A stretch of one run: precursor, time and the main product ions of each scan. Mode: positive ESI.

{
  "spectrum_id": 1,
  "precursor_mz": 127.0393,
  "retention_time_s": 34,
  "mz_values": [84.960,95.937,102.971,120.982,127.040],
  "intensity_values": [29,5,9,7,100]
}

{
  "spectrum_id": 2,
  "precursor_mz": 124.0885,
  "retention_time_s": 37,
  "mz_values": [79.021,98.017,113.034,124.088],
  "intensity_values": [9,8,7,100]
}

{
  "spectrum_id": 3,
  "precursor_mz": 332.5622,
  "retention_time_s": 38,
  "mz_values": [97.030,105.035,123.056,136.064,149.059,150.040,217.007,274.064,284.916,311.679],
  "intensity_values": [11,9,35,32,100,4,6,5,4,4]
}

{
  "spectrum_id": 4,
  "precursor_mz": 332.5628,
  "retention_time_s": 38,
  "mz_values": [95.061,105.034,123.057,136.062,149.059,150.063,178.072,198.118,232.080,271.131],
  "intensity_values": [6,4,31,42,100,4,4,6,6,4]
}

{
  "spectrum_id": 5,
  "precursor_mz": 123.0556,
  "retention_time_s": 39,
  "mz_values": [84.046,117.961],
  "intensity_values": [100,96]
}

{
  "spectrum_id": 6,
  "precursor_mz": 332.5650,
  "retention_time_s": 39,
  "mz_values": [80.043,97.030,123.057,136.064,137.066,149.035,149.060,170.992,298.103,313.196],
  "intensity_values": [5,8,52,30,9,5,100,5,6,5]
}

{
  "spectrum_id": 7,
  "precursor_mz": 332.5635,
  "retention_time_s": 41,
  "mz_values": [105.031,123.055,136.062,149.061,150.064,150.079,165.912,181.080,212.088,232.086],
  "intensity_values": [6,29,21,100,5,7,6,6,5,7]
}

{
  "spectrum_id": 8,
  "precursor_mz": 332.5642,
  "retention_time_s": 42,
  "mz_values": [105.034,123.056,136.061,149.060,149.132,150.063,232.081,264.061,289.168,326.888],
  "intensity_values": [5,41,30,100,5,5,8,5,5,5]
}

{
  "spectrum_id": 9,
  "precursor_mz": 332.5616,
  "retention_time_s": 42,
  "mz_values": [97.032,105.035,122.966,123.056,136.062,149.060,184.010,219.984,244.994,285.076],
  "intensity_values": [3,9,4,41,28,100,4,4,3,3]
}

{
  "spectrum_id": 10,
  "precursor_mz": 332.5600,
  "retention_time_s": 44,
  "mz_values": [105.034,123.055,136.061,149.060,150.064,198.082,233.062,268.155,281.959,330.814],
  "intensity_values": [14,30,41,100,11,6,5,5,5,7]
}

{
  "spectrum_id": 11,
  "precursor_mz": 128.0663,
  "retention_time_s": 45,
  "mz_values": [81.033,82.067,109.027,111.078,114.968,128.069],
  "intensity_values": [16,57,23,29,23,100]
}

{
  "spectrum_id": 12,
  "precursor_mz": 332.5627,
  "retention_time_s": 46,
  "mz_values": [97.032,105.034,123.055,124.057,135.909,136.063,149.060,186.083,245.041,272.998],
  "intensity_values": [9,17,34,10,6,30,100,5,7,6]
}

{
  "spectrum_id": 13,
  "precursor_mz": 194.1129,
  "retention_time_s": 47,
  "mz_values": [93.068,107.051,123.071,136.043,137.033,147.029,150.013,150.976,165.002,175.934],
  "intensity_values": [55,49,75,100,62,66,53,55,72,60]
}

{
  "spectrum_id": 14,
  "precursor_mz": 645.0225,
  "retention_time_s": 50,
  "mz_values": [218.889,257.769,271.975,274.915,289.059,364.292,456.673,556.939,566.928,606.079],
  "intensity_values": [44,61,54,44,49,49,51,77,100,59]
}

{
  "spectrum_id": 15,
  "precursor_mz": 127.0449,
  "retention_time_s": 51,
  "mz_values": [82.067,84.046,84.961,88.968,99.043,102.968,110.063,113.017,120.976,122.032],
  "intensity_values": [30,25,58,30,61,100,25,29,26,41]
}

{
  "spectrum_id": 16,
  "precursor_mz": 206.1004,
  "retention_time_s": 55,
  "mz_values": [79.053,105.034,118.064,132.080,143.074,144.082,146.060,159.092,188.072,189.073],
  "intensity_values": [3,4,6,5,4,16,33,12,100,11]
}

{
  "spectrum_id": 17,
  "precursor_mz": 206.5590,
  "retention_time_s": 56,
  "mz_values": [105.032,118.063,132.080,142.057,144.079,146.060,159.093,170.061,188.071,189.071],
  "intensity_values": [11,13,9,10,25,55,13,12,100,16]
}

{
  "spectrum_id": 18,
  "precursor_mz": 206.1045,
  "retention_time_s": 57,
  "mz_values": [118.066,142.067,144.083,146.059,155.063,159.091,160.093,170.063,188.071,189.075],
  "intensity_values": [20,4,13,35,3,8,4,14,100,5]
}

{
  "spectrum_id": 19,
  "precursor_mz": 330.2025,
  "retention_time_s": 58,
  "mz_values": [123.057,136.065,149.059,150.068,165.054,166.954,202.047,289.921,311.187,323.016],
  "intensity_values": [14,23,100,9,8,10,8,14,9,10]
}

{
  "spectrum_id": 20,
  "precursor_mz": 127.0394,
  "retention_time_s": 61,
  "mz_values": [84.960,85.046,85.964,86.951,98.034,102.974,108.047,110.062,120.981,127.041],
  "intensity_values": [25,3,4,8,3,4,8,4,3,100]
}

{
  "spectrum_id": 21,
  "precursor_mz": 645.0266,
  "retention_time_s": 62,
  "mz_values": [156.067,225.110,263.103,324.820,337.097,402.485,454.979,469.732,480.968,575.583],
  "intensity_values": [100,54,56,65,69,67,92,71,58,67]
}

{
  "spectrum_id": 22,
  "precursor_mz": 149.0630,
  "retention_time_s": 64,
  "mz_values": [84.935,105.011,105.033,109.004,119.962,122.019,129.025,130.050,134.034,149.060],
  "intensity_values": [4,4,34,3,4,3,5,4,5,100]
}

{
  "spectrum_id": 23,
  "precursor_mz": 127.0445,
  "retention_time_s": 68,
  "mz_values": [84.959,102.970,105.069,109.028,109.064,110.061],
  "intensity_values": [100,21,35,19,32,23]
}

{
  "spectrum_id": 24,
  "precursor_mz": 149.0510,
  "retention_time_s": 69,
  "mz_values": [81.030,104.009,105.034,106.036,130.081,147.032],
  "intensity_values": [38,23,100,55,39,41]
}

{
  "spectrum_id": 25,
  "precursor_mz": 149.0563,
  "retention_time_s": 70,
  "mz_values": [77.041,84.959,105.034,131.050,135.032,143.000,149.060],
  "intensity_values": [3,4,31,7,5,4,100]
}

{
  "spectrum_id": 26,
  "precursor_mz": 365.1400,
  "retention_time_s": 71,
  "mz_values": [99.115,164.843,283.970,284.133,309.967,323.025,329.080,339.218,349.078,365.136],
  "intensity_values": [6,10,9,8,10,7,13,14,11,100]
}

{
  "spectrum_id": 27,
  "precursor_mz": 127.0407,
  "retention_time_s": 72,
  "mz_values": [84.942,84.960,102.970,109.028,117.968,127.039],
  "intensity_values": [8,45,4,12,6,100]
}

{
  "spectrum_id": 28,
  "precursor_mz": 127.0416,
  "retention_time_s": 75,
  "mz_values": [84.961,88.993,102.965,127.038],
  "intensity_values": [23,5,4,100]
}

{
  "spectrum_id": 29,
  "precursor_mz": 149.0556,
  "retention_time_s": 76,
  "mz_values": [99.007,102.055,105.034,122.019,128.017,129.026,132.002,132.101,145.008,149.058],
  "intensity_values": [7,7,15,6,5,4,4,11,6,100]
}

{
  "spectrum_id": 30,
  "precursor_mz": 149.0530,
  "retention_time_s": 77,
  "mz_values": [105.033],
  "intensity_values": [100]
}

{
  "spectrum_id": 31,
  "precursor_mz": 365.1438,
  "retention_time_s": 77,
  "mz_values": [81.034,191.020,270.925,275.146,283.056,285.115,293.304,306.107,339.226,343.159],
  "intensity_values": [84,70,78,68,70,73,84,100,62,65]
}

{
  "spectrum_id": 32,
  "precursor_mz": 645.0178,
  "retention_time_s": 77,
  "mz_values": [159.040,318.960,381.870,387.429,390.890,395.960,468.948,473.951,539.977,645.018],
  "intensity_values": [40,32,40,35,36,39,36,35,30,100]
}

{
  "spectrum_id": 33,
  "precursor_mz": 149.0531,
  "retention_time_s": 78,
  "mz_values": [88.951,95.050,105.031,122.018,125.963,126.968,130.011,130.054,131.057,145.001],
  "intensity_values": [31,20,100,32,19,22,31,22,24,26]
}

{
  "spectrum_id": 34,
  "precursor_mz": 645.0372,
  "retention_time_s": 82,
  "mz_values": [276.018,290.925,305.010,386.880,416.934,505.072,521.038,525.939,572.841,622.037],
  "intensity_values": [89,95,100,68,73,70,76,76,89,70]
}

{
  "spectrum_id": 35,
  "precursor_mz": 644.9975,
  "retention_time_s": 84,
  "mz_values": [179.007,247.038,316.953,383.028,389.912,412.448,538.889,547.966,608.182,622.843],
  "intensity_values": [74,100,95,66,84,92,68,66,76,76]
}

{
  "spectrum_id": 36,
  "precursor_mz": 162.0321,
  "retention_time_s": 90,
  "mz_values": [84.959,97.968,99.047,105.051,114.028,116.054,117.034,134.058,144.048,145.064],
  "intensity_values": [61,35,41,52,74,100,69,44,72,43]
}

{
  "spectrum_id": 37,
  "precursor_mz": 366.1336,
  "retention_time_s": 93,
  "mz_values": [110.062,185.088,218.110,254.027,283.008,294.990,297.101,329.092,335.075,360.917],
  "intensity_values": [84,100,62,65,62,81,59,62,86,62]
}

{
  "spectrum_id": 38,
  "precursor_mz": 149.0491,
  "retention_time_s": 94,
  "mz_values": [77.031,97.992,104.010,105.015,105.033,105.964,121.032,124.023,126.998,146.029],
  "intensity_values": [16,14,19,14,100,17,18,16,16,24]
}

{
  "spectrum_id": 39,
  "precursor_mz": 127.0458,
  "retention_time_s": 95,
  "mz_values": [84.945,84.959,102.967,108.048],
  "intensity_values": [15,100,15,20]
}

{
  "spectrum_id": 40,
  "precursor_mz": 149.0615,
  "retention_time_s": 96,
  "mz_values": [77.038,99.001,103.987,105.034,126.965,130.087,130.966,139.018,149.059],
  "intensity_values": [5,9,4,23,3,5,6,5,100]
}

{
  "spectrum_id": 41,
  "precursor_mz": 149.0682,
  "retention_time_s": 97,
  "mz_values": [97.004,105.035,106.038,132.103,138.989],
  "intensity_values": [44,100,29,25,26]
}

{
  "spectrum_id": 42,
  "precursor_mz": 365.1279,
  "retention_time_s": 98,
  "mz_values": [110.072,117.096,139.034,183.980,225.992,226.878,230.984,291.002,321.948,329.931],
  "intensity_values": [64,100,72,74,72,64,69,80,62,62]
}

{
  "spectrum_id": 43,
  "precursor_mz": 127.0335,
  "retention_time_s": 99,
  "mz_values": [84.960,99.042,102.968,108.043,110.060,112.012,112.964,116.003,120.981],
  "intensity_values": [100,12,6,8,8,6,6,8,5]
}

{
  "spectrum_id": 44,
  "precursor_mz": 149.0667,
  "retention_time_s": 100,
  "mz_values": [88.013,101.018,105.035,107.023,118.028,122.020,125.002,125.955,132.002,139.018],
  "intensity_values": [15,23,100,21,26,40,22,18,23,26]
}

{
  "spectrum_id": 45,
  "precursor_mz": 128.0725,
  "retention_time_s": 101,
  "mz_values": [81.024,109.028,114.026,128.070],
  "intensity_values": [20,29,13,100]
}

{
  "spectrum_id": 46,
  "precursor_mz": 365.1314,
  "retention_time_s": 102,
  "mz_values": [105.025,136.061,204.993,255.048,268.995,282.996,292.048,310.076,320.931,365.137],
  "intensity_values": [8,10,8,8,8,13,8,8,8,100]
}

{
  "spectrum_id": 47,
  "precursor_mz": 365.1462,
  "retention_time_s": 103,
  "mz_values": [153.060,216.109,243.114,258.027,261.004,282.019,319.281,337.203,349.180,358.246],
  "intensity_values": [69,100,93,55,62,52,55,55,76,55]
}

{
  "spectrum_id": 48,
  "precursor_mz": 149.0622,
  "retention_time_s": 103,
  "mz_values": [77.036,87.006,105.033,113.061,122.020,130.087,137.008,149.060],
  "intensity_values": [5,7,31,6,4,6,6,100]
}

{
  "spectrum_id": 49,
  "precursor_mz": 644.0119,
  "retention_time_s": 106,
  "mz_values": [337.119,378.898,489.068,494.939,495.087,501.205,514.124,540.453,551.924,644.007],
  "intensity_values": [7,5,6,5,7,6,6,13,5,100]
}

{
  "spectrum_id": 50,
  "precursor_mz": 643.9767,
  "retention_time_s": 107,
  "mz_values": [261.986,324.357,331.008,354.997,459.157,481.705,494.425,501.950,602.031,641.009],
  "intensity_values": [60,65,84,60,58,58,58,65,69,100]
}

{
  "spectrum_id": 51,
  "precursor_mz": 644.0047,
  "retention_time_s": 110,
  "mz_values": [363.359,411.686,458.480,464.524,487.592,512.209,532.941,537.643,640.999,644.008],
  "intensity_values": [6,6,11,7,11,6,7,6,17,100]
}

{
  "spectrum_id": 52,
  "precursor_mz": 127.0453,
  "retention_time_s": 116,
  "mz_values": [81.032,82.065,84.959,108.044,120.982,125.092],
  "intensity_values": [24,37,100,64,39,33]
}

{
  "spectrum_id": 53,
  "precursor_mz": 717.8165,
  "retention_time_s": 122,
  "mz_values": [138.055,144.065,168.065,186.079,197.128,204.088,230.122,366.140,367.142,704.368],
  "intensity_values": [45,20,65,15,23,100,23,99,22,37]
}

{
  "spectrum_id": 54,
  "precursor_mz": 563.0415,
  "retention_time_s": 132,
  "mz_values": [271.026,293.013,294.011,297.890,311.018,334.042,337.123,469.953,489.961,500.971],
  "intensity_values": [9,100,9,12,12,8,8,9,8,8]
}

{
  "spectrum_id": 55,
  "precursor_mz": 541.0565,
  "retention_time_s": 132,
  "mz_values": [149.062,155.993,156.012,157.022,271.031,272.031,273.033,344.997,369.251,539.199],
  "intensity_values": [11,10,76,8,100,26,27,10,8,9]
}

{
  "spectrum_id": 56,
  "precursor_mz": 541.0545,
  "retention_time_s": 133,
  "mz_values": [156.012,157.014,271.034,273.023,307.924,337.102,376.170,418.713,435.221,467.825],
  "intensity_values": [50,9,100,8,9,8,10,8,8,9]
}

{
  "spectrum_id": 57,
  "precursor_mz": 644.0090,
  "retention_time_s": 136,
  "mz_values": [193.107,375.931,422.918,444.925,474.969,484.494,487.977,522.352,561.692,644.012],
  "intensity_values": [10,10,12,9,8,9,9,8,12,100]
}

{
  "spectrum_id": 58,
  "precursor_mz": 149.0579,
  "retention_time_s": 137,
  "mz_values": [95.046,97.003,105.034,116.944,120.009,122.019,127.045,149.059],
  "intensity_values": [2,3,15,2,2,4,2,100]
}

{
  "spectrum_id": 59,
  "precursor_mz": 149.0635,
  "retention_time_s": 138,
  "mz_values": [105.035,106.039,119.084,122.017,149.061],
  "intensity_values": [26,5,4,4,100]
}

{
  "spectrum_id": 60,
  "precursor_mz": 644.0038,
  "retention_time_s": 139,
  "mz_values": [194.978,204.093,270.022,285.986,306.883,338.914,361.069,511.199,544.915,641.007],
  "intensity_values": [74,100,71,79,82,76,100,87,97,89]
}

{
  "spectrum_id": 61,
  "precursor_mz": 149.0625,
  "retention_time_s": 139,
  "mz_values": [77.041,99.005,105.032,107.948,121.029,128.026,130.010,131.975,140.031,149.060],
  "intensity_values": [7,5,18,4,6,4,5,5,4,100]
}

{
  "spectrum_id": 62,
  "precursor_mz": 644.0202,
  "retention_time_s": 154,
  "mz_values": [85.028,228.063,285.052,321.089,399.089,440.898,484.907,514.246,542.573,644.011],
  "intensity_values": [10,12,11,10,11,10,12,11,11,100]
}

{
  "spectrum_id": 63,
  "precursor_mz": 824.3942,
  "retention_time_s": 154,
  "mz_values": [144.024,168.070,187.077,204.089,294.182,366.138,367.143,512.199,545.289,731.285],
  "intensity_values": [15,37,17,79,17,100,17,49,31,19]
}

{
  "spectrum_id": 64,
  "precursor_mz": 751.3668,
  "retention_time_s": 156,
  "mz_values": [126.054,138.055,168.069,181.098,186.074,204.086,205.088,366.140,367.145,545.295],
  "intensity_values": [14,96,28,16,15,51,20,100,18,16]
}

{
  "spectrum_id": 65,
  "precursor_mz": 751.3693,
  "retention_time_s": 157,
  "mz_values": [126.056,138.056,168.067,186.076,204.087,312.194,366.141,367.143,545.292,589.328],
  "intensity_values": [12,50,47,11,55,11,100,17,29,17]
}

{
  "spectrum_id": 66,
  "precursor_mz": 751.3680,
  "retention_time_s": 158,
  "mz_values": [126.055,138.056,168.065,186.078,204.088,312.188,366.142,367.145,545.294,670.338],
  "intensity_values": [15,69,40,23,51,11,100,14,27,19]
}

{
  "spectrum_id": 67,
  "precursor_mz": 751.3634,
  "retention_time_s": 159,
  "mz_values": [138.052,168.066,186.080,204.086,312.200,366.140,367.140,368.140,545.306,546.302],
  "intensity_values": [11,24,16,32,12,100,28,10,15,13]
}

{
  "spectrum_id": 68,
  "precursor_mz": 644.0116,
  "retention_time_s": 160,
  "mz_values": [186.063,301.179,329.145,451.034,459.979,488.489,493.898,503.594,579.653,644.011],
  "intensity_values": [9,9,11,11,14,9,10,13,9,100]
}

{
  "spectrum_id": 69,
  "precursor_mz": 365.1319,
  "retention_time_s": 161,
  "mz_values": [103.045,166.914,186.206,205.061,291.031,298.100,311.370,342.915,363.111,365.136],
  "intensity_values": [10,11,13,10,12,11,13,11,11,100]
}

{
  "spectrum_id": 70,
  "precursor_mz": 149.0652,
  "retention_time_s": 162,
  "mz_values": [77.041,95.049,105.035,106.037,110.014,115.000,132.006,132.072,133.046,134.039],
  "intensity_values": [17,14,100,38,17,20,22,15,29,22]
}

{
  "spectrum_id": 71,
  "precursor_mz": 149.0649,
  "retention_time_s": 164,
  "mz_values": [99.000,105.034,114.055,132.105,136.012,140.028],
  "intensity_values": [8,100,13,8,19,9]
}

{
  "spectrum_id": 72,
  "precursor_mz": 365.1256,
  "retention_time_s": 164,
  "mz_values": [86.098,150.989,175.113,195.069,206.906,262.925,280.992,318.078,346.184,357.069],
  "intensity_values": [58,51,49,55,100,60,65,51,49,53]
}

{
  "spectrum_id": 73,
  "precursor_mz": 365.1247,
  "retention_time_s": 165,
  "mz_values": [188.052,189.125,205.010,255.080,315.100,337.115,337.867,339.218,340.216,348.088],
  "intensity_values": [52,53,53,53,45,60,53,100,50,50]
}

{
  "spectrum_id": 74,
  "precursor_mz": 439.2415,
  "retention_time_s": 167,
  "mz_values": [147.044,204.102,206.110,274.194,275.184,276.182,292.203,293.208,318.077,439.243],
  "intensity_values": [100,75,7,13,10,8,98,10,8,49]
}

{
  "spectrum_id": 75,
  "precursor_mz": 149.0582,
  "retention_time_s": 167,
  "mz_values": [84.045,97.991,105.036,107.024,146.029,149.061],
  "intensity_values": [7,9,7,10,8,100]
}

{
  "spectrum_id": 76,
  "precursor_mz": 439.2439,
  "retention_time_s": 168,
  "mz_values": [147.045,148.047,204.103,221.133,275.187,292.206,293.205,318.188,356.146,439.240],
  "intensity_values": [100,17,36,11,13,81,12,11,12,53]
}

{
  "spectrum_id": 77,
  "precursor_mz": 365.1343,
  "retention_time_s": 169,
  "mz_values": [116.076,142.945,165.051,170.973,225.159,230.042,230.154,235.931,281.061,365.133],
  "intensity_values": [8,6,9,8,8,7,13,9,7,100]
}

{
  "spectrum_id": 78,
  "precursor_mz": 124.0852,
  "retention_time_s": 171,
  "mz_values": [102.920,124.086],
  "intensity_values": [9,100]
}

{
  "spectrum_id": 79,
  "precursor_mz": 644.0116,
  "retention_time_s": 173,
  "mz_values": [128.981,208.069,337.114,366.149,431.494,441.027,503.583,622.034,633.684,644.010],
  "intensity_values": [11,12,10,10,9,10,11,13,11,100]
}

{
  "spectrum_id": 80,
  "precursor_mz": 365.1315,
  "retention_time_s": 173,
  "mz_values": [136.065,169.038,191.148,222.938,234.873,238.886,245.045,260.063,303.052,333.156],
  "intensity_values": [100,48,55,50,52,50,52,55,55,70]
}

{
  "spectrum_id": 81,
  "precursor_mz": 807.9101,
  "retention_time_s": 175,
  "mz_values": [126.052,138.055,168.066,169.070,186.056,204.087,366.138,426.231,658.372,807.917],
  "intensity_values": [21,100,58,17,14,72,99,17,33,20]
}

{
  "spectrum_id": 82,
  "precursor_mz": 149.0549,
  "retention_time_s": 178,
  "mz_values": [105.034,108.970,130.009,132.006,139.006],
  "intensity_values": [100,21,19,47,26]
}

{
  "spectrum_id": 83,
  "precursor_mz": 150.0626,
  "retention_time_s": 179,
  "mz_values": [91.054,99.004,114.027,124.054,132.003,146.023,147.036,150.062],
  "intensity_values": [51,26,54,43,77,49,32,100]
}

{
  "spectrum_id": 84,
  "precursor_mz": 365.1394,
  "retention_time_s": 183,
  "mz_values": [136.063,149.052,158.024,163.077,186.080,207.045,257.101,284.306,329.084,365.138],
  "intensity_values": [13,8,8,12,8,8,11,9,7,100]
}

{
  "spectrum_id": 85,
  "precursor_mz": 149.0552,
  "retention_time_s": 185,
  "mz_values": [85.054,105.034,106.028,132.005,134.039,136.987],
  "intensity_values": [42,100,36,36,45,28]
}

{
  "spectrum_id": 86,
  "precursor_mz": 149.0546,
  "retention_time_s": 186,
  "mz_values": [91.906,102.091,105.017,105.034,115.012,122.020,132.006],
  "intensity_values": [27,23,41,100,18,44,47]
}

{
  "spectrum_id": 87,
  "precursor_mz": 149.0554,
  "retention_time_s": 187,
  "mz_values": [81.025,99.005,105.031,118.922,122.019,126.996,132.004,136.051,147.036],
  "intensity_values": [15,47,100,25,40,14,33,20,22]
}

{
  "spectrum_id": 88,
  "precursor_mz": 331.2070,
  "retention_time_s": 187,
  "mz_values": [85.103,105.035,149.060,211.112,230.989,233.925,251.951,329.202,329.668,331.209],
  "intensity_values": [5,6,100,7,6,5,5,21,6,62]
}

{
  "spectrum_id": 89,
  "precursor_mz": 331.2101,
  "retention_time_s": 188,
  "mz_values": [149.061,150.065,199.064,246.146,263.047,291.131,305.161,327.699,329.197,331.209],
  "intensity_values": [53,8,4,4,4,5,4,4,13,100]
}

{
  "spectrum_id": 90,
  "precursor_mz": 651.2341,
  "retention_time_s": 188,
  "mz_values": [178.960,220.008,242.940,331.079,337.104,338.110,339.109,354.230,484.804,547.528],
  "intensity_values": [7,4,4,5,100,18,10,4,4,5]
}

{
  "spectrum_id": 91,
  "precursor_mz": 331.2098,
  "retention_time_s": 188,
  "mz_values": [129.072,149.032,149.060,214.987,218.913,241.177,244.168,314.035,329.191,331.209],
  "intensity_values": [2,2,37,2,2,4,2,2,7,100]
}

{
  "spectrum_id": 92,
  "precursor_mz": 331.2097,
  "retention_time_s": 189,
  "mz_values": [89.886,149.060,150.030,150.065,230.964,301.011,307.907,329.119,329.191,331.208],
  "intensity_values": [2,42,2,3,2,2,2,3,5,100]
}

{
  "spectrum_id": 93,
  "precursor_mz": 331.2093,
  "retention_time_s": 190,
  "mz_values": [149.060,150.056,206.900,210.023,276.034,279.117,299.169,301.038,329.193,331.209],
  "intensity_values": [75,2,2,2,2,3,3,3,10,100]
}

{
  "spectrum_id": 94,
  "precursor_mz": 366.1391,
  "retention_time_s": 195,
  "mz_values": [86.100,176.969,184.147,190.786,225.112,228.064,240.978,263.075,271.955,319.951],
  "intensity_values": [100,83,74,89,83,86,83,86,86,83]
}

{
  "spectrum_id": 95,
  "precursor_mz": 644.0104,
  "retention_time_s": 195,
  "mz_values": [175.048,198.087,216.964,305.021,413.826,423.069,430.462,560.904,572.820,644.010],
  "intensity_values": [11,11,15,11,12,12,13,11,11,100]
}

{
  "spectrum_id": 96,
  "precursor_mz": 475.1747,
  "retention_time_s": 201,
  "mz_values": [140.997,202.973,239.121,271.148,272.143,284.120,299.140,300.148,375.988,475.173],
  "intensity_values": [6,6,7,8,8,7,100,19,6,67]
}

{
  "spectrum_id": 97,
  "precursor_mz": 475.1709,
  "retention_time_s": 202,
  "mz_values": [162.089,211.120,212.132,225.110,271.143,299.139,300.143,301.151,459.998,475.166],
  "intensity_values": [7,6,6,11,11,100,21,5,5,37]
}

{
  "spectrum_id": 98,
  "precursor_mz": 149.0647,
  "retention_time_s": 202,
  "mz_values": [99.026,105.035,108.913,122.018,131.926,132.007],
  "intensity_values": [20,100,22,14,18,17]
}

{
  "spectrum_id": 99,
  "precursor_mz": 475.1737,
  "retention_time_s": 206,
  "mz_values": [212.142,225.108,240.128,271.147,273.954,291.061,299.138,300.140,329.033,475.172],
  "intensity_values": [11,6,7,8,7,6,100,14,6,36]
}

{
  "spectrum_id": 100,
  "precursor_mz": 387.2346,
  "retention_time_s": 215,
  "mz_values": [85.031,181.086,196.134,223.132,229.761,284.120,291.894,302.976,372.180,387.237],
  "intensity_values": [11,13,10,11,10,12,10,10,13,100]
}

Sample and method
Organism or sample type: Homo sapiens
Instrument: impact
Study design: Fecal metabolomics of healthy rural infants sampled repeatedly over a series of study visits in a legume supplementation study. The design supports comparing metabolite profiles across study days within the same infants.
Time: day 6
Method: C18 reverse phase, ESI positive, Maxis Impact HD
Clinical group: healthy
Material: feces
Extract: ethanol-water (9:1)
Dataset: Malawi Legume Study
Repository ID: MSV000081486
